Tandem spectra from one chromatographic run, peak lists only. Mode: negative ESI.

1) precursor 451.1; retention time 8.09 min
strong (>30%): 126.9

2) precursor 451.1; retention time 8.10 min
strong (>30%): 407.3 126.9

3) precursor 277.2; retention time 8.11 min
strong (>30%): 277.2

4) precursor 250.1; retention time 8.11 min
strong (>30%): 250.1

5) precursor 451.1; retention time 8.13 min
strong (>30%): 126.9

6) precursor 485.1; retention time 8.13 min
strong (>30%): 126.9

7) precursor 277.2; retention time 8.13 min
strong (>30%): 277.2

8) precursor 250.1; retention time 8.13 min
strong (>30%): 250.1

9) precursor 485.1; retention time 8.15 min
strong (>30%): 377.2

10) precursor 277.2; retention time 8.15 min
strong (>30%): 277.2

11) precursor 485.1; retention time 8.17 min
strong (>30%): 255.2

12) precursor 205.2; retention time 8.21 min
strong (>30%): 205.2
weak (<5%): 162.1

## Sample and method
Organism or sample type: Asparagopsis taxiformis
Acquired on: Bruker timsTOF
Preparation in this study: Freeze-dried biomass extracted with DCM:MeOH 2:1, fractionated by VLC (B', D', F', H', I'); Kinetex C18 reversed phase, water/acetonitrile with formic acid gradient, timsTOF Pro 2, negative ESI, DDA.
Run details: time: Fall; material: gametophyte thalli; sampling year: 2021; fractiontype: F'
Title: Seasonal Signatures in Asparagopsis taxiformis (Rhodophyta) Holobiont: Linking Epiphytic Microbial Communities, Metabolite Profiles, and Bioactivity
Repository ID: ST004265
